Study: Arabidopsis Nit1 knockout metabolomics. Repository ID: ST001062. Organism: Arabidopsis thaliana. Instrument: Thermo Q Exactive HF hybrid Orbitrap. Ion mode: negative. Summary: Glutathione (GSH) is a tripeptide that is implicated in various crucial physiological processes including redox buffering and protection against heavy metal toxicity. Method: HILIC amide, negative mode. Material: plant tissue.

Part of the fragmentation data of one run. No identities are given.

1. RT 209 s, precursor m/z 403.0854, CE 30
|m/e|Intensity [%]|
|---|---|
|61.987|100|

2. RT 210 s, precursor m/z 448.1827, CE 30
|m/e|Intensity [%]|
|---|---|
|61.987|100|

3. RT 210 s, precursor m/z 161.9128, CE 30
|m/e|Intensity [%]|
|---|---|
|61.987|4|
|115.920|100|
|161.913|30|

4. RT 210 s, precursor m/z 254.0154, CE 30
|m/e|Intensity [%]|
|---|---|
|61.987|100|
|161.913|5|

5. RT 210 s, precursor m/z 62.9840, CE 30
|m/e|Intensity [%]|
|---|---|
|62.984|100|
|62.991|31|

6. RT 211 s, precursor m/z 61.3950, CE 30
|m/e|Intensity [%]|
|---|---|
|61.395|72|
|61.580|15|
|61.853|100|

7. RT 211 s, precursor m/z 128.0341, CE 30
|m/e|Intensity [%]|
|---|---|
|75.539|1|
|82.028|2|
|128.034|100|

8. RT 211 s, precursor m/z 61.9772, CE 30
|m/e|Intensity [%]|
|---|---|
|61.987|100|

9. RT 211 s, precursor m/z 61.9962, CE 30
|m/e|Intensity [%]|
|---|---|
|61.987|100|

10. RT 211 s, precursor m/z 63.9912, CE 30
|m/e|Intensity [%]|
|---|---|
|63.991|100|

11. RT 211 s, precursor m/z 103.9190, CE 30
|m/e|Intensity [%]|
|---|---|
|103.919|100|
|103.940|1|

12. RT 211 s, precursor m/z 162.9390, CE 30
|m/e|Intensity [%]|
|---|---|
|61.987|100|
|116.920|9|

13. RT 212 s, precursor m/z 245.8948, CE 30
|m/e|Intensity [%]|
|---|---|
|61.987|100|
|199.901|43|
|245.895|53|

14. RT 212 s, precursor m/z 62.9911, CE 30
|m/e|Intensity [%]|
|---|---|
|62.984|100|
|62.991|31|

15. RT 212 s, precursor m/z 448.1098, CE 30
|m/e|Intensity [%]|
|---|---|
|61.987|100|

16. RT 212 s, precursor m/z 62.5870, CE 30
|m/e|Intensity [%]|
|---|---|
|61.987|100|
|62.984|4|
|62.991|1|

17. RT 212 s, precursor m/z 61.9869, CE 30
|m/e|Intensity [%]|
|---|---|
|61.987|100|

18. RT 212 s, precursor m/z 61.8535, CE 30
|m/e|Intensity [%]|
|---|---|
|61.987|100|

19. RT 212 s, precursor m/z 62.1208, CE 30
|m/e|Intensity [%]|
|---|---|
|61.987|100|

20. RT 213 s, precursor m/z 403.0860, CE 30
|m/e|Intensity [%]|
|---|---|
|61.987|100|
|99.008|8|

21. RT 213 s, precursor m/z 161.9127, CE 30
|m/e|Intensity [%]|
|---|---|
|61.987|3|
|115.920|100|
|161.913|32|

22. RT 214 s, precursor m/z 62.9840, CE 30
|m/e|Intensity [%]|
|---|---|
|62.984|100|
|62.991|30|

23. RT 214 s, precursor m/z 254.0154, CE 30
|m/e|Intensity [%]|
|---|---|
|61.987|100|
|161.913|3|

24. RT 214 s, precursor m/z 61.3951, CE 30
|m/e|Intensity [%]|
|---|---|
|61.394|100|

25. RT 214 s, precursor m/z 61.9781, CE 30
|m/e|Intensity [%]|
|---|---|
|61.987|100|

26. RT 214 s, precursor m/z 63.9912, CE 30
|m/e|Intensity [%]|
|---|---|
|63.991|100|

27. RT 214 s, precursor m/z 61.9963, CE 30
|m/e|Intensity [%]|
|---|---|
|61.987|100|

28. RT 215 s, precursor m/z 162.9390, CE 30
|m/e|Intensity [%]|
|---|---|
|61.987|100|
|116.920|7|

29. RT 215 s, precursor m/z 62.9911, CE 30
|m/e|Intensity [%]|
|---|---|
|62.984|100|
|62.991|30|

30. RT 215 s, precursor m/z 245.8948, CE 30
|m/e|Intensity [%]|
|---|---|
|61.987|100|
|199.901|41|
|245.895|53|

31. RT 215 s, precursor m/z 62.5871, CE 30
|m/e|Intensity [%]|
|---|---|
|61.987|100|
|62.984|3|
|62.991|1|

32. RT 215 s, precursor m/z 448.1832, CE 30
|m/e|Intensity [%]|
|---|---|
|61.987|100|

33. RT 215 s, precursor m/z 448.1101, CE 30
|m/e|Intensity [%]|
|---|---|
|61.987|100|

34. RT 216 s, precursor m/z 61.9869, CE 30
|m/e|Intensity [%]|
|---|---|
|61.987|100|

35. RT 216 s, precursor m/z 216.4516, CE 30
|m/e|Intensity [%]|
|---|---|
|80.809|22|
|112.037|25|
|124.890|34|
|188.894|100|

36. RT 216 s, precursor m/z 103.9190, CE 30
|m/e|Intensity [%]|
|---|---|
|54.940|1|
|103.919|100|

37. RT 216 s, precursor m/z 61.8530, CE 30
|m/e|Intensity [%]|
|---|---|
|61.987|100|

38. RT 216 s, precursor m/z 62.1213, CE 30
|m/e|Intensity [%]|
|---|---|
|61.987|100|

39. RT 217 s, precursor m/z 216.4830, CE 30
|m/e|Intensity [%]|
|---|---|
|61.987|19|
|103.919|17|
|124.890|25|
|188.894|100|

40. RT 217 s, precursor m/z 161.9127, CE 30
|m/e|Intensity [%]|
|---|---|
|61.987|3|
|115.920|100|
|161.913|29|

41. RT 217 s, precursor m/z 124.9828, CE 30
|m/e|Intensity [%]|
|---|---|
|61.987|100|
|96.991|4|

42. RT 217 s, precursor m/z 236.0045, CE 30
|m/e|Intensity [%]|
|---|---|
|61.987|100|
|142.998|3|
|173.009|3|

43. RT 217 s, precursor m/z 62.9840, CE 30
|m/e|Intensity [%]|
|---|---|
|62.984|100|
|62.991|31|

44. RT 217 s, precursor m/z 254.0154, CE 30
|m/e|Intensity [%]|
|---|---|
|61.987|100|

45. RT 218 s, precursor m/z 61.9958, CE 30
|m/e|Intensity [%]|
|---|---|
|61.987|100|

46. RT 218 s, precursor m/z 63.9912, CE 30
|m/e|Intensity [%]|
|---|---|
|63.991|100|

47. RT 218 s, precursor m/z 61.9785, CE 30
|m/e|Intensity [%]|
|---|---|
|61.987|100|

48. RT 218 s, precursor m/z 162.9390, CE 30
|m/e|Intensity [%]|
|---|---|
|61.987|100|
|116.920|6|

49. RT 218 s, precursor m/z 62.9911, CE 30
|m/e|Intensity [%]|
|---|---|
|62.984|100|
|62.991|30|

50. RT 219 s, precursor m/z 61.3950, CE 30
|m/e|Intensity [%]|
|---|---|
|61.395|100|
|61.579|22|
|61.724|12|
|61.853|89|

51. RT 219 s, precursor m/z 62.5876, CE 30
|m/e|Intensity [%]|
|---|---|
|61.987|100|
|62.984|3|
|62.991|1|

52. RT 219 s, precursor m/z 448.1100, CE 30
|m/e|Intensity [%]|
|---|---|
|61.987|100|

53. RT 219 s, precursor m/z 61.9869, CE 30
|m/e|Intensity [%]|
|---|---|
|61.987|100|

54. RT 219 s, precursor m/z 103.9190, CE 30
|m/e|Intensity [%]|
|---|---|
|102.958|1|
|103.898|1|
|103.919|100|

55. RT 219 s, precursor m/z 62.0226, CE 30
|m/e|Intensity [%]|
|---|---|
|61.987|100|

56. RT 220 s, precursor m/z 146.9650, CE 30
|m/e|Intensity [%]|
|---|---|
|61.987|100|

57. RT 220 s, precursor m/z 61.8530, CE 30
|m/e|Intensity [%]|
|---|---|
|61.987|100|

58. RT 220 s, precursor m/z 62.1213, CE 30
|m/e|Intensity [%]|
|---|---|
|61.987|100|

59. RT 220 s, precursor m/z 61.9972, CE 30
|m/e|Intensity [%]|
|---|---|
|61.987|100|

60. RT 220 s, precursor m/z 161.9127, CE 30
|m/e|Intensity [%]|
|---|---|
|115.920|100|
|161.913|28|
